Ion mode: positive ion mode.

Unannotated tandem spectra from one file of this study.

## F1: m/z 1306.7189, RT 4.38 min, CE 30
158.964	23
216.923	10
218.920	18
226.852	100
226.951	48
354.895	15
362.925	16
420.884	8
422.882	21
430.913	14
898.792	10
966.785	8
1034.772	25
1102.762	18
1170.746	19
1238.723	8

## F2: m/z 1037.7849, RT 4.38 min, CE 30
148.035	4
158.964	48
216.923	18
226.844	30
226.860	7
226.951	100
352.898	10
362.926	18
420.885	19
430.914	23
488.872	9
498.902	9
556.860	11
566.888	6
624.848	6
692.836	7
799.827	5
833.819	11
867.815	10
901.809	13
935.803	16
969.797	7

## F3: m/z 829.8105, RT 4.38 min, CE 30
90.977	74
91.980	7
158.964	45
216.923	39
217.926	6
218.920	10
226.843	48
226.859	18
226.951	100
227.955	13
352.898	8
353.902	6
362.927	10
420.885	14
430.914	8
556.860	15
557.864	14
624.848	8
625.849	14
692.837	7
693.837	23
761.823	9

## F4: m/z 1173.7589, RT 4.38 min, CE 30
158.964	44
216.923	22
226.840	31
226.856	46
226.951	100
352.897	8
362.926	16
420.885	13
430.914	17
488.873	11
556.860	9
566.888	8
624.849	10
692.835	11
760.820	6
901.802	13
935.807	23
969.796	31
1003.792	36
1037.787	33
1071.781	18
1105.773	8

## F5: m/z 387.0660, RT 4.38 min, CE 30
213.997	61
226.849	32
232.008	100
242.004	11
255.023	24
346.039	19
364.050	41
387.066	33

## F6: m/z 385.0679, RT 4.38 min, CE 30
211.999	72
226.840	5
226.856	8
230.010	100
240.005	9
253.026	43
344.041	17
362.052	33
372.047	6
385.068	50

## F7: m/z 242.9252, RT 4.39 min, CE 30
106.951	55
174.938	18
197.071	27
215.081	100
225.066	10
226.082	9
226.846	13

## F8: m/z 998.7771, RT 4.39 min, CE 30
158.964	42
216.923	44
226.836	20
226.854	82
226.952	100
352.899	12
362.927	13
420.885	20
430.913	14
794.816	8
828.808	13

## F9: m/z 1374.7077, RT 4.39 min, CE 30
158.964	36
216.923	11
218.920	22
226.823	9
226.849	100
226.951	72
352.898	7
354.894	16
362.926	20
420.885	11
422.882	22
430.914	14
490.870	9
966.782	12
1034.768	14
1102.758	32
1169.747	10
1170.745	23
1237.732	7
1238.733	25

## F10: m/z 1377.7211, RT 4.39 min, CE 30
158.964	12
216.923	8
226.823	6
226.849	100
226.951	39
692.835	6
1037.784	6
1071.775	8
1105.773	8
1139.766	9
1173.757	14
1207.752	17
1241.749	16
1275.742	12

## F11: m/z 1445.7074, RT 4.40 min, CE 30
158.964	20
216.923	10
226.841	100
226.857	84
226.952	53
362.927	10
1173.760	11
1207.749	12
1241.745	15
1275.736	25
1309.734	19
1343.716	11

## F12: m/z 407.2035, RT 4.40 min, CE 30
138.055	100
226.846	19
270.156	5
407.204	10

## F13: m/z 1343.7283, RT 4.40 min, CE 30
158.964	37
216.923	24
226.845	42
226.849	39
226.860	9
226.952	100
352.898	8
362.927	16
420.885	8
430.914	10
624.848	11
692.834	16
760.821	11
828.813	8
1037.786	15
1071.781	15
1105.773	34
1139.770	48
1173.761	41
1207.757	29
1241.746	28
1275.738	10

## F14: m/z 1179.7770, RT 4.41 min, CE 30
158.964	44
226.839	21
226.842	27
226.850	43
226.858	27
226.951	100
227.955	9
362.926	37
363.930	8
430.914	28
431.918	9
498.902	7
770.851	14
838.838	12
839.843	7
906.824	18
907.827	21
974.810	8
975.815	13
1009.309	9
1042.799	7
1043.803	12

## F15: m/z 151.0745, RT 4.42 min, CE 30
45.033	3
89.060	4
109.051	4
110.054	4
134.054	6
151.074	100

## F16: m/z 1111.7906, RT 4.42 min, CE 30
158.964	48
226.836	8
226.841	14
226.853	32
226.857	14
226.951	100
227.955	14
294.939	6
362.926	27
363.930	7
430.914	19
431.916	5
566.888	6
702.862	9
703.868	7
770.850	8
771.854	7
838.837	14
839.841	22
906.822	7
907.827	14
975.816	10

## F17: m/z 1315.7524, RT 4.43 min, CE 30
158.964	41
226.838	16
226.854	60
226.952	100
362.927	41
430.914	36
431.918	6
498.901	8
566.888	7
702.862	7
770.853	8
838.839	7
906.827	18
974.809	17
1042.798	23
1043.797	15
1110.783	20
1111.788	11
1145.280	7
1178.777	18
1179.268	8
1179.770	11

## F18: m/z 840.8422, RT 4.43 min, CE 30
90.977	64
92.981	5
158.964	46
160.968	6
226.844	25
226.850	7
226.859	7
226.951	100
227.955	8
228.956	27
362.927	10
364.931	5
430.914	10
432.918	10
500.907	5
566.889	14
568.893	25
634.876	4
636.880	14
702.862	6
704.868	34
772.854	10

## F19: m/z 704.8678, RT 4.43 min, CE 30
90.977	100
92.981	13
158.964	53
160.968	10
226.845	50
226.862	12
226.951	100
227.955	8
228.956	38
362.927	9
364.932	7
430.914	35
431.917	7
432.919	45
500.906	16
566.887	7
568.893	26

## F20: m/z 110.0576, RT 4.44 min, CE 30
44.049	3
69.045	2
82.065	3
83.060	4
93.045	5
110.060	100

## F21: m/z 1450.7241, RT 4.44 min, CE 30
158.964	44
226.841	31
226.843	26
226.846	25
226.849	8
226.852	41
226.859	27
226.951	100
294.939	6
362.926	41
430.914	60
498.901	16
566.887	11
1042.801	19
1110.787	19
1178.774	50
1212.763	6
1246.762	35
1280.753	9
1314.750	33
1348.740	6
1382.737	12

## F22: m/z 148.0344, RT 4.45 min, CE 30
74.024	4
84.081	4
102.091	1
130.086	3
148.034	100

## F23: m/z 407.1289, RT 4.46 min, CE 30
62.982	6
104.992	3
120.987	3
226.843	8
226.847	5
226.859	3
226.861	2
231.097	5
347.108	2
389.118	2
407.129	100

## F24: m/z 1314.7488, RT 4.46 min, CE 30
158.964	50
226.838	8
226.846	31
226.853	34
226.951	100
294.939	8
362.926	47
430.914	45
498.901	10
566.888	6
770.851	7
838.837	7
906.824	23
974.813	17
1042.800	44
1076.793	8
1110.787	32
1144.779	10
1178.775	33
1212.766	5
1246.761	10

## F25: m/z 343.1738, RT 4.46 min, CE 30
110.058	6
167.031	11
182.079	100
183.082	59
184.083	77
226.853	6
240.232	4
343.173	84

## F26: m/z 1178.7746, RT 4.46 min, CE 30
158.964	52
226.837	8
226.840	10
226.846	5
226.852	26
226.856	19
226.951	100
294.939	7
362.926	45
430.914	30
498.901	5
702.862	6
770.851	18
838.838	19
906.825	47
974.812	25
1008.807	6
1042.801	26
1110.787	7

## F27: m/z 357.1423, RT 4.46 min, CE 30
114.066	98
182.079	21
198.053	100
357.142	8

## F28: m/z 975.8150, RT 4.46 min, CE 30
158.964	43
226.839	18
226.843	31
226.858	25
226.871	5
226.951	100
227.955	16
294.939	5
362.926	23
363.929	6
430.914	15
431.918	4
566.888	10
634.878	6
635.879	5
702.864	15
703.866	24
770.851	8
771.854	9
838.838	7
839.841	12

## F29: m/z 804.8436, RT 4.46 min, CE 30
90.977	64
158.964	46
226.843	53
226.860	24
226.952	100
362.926	29
430.914	24
566.889	11
634.875	9
702.861	9
770.850	8

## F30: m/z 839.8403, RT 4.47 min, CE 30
90.977	60
158.964	49
159.968	7
226.842	7
226.849	10
226.859	5
226.951	100
227.955	25
362.927	13
363.930	5
430.914	13
431.918	7
566.888	16
567.892	19
634.876	5
635.880	11
702.864	10
703.867	26
771.855	10
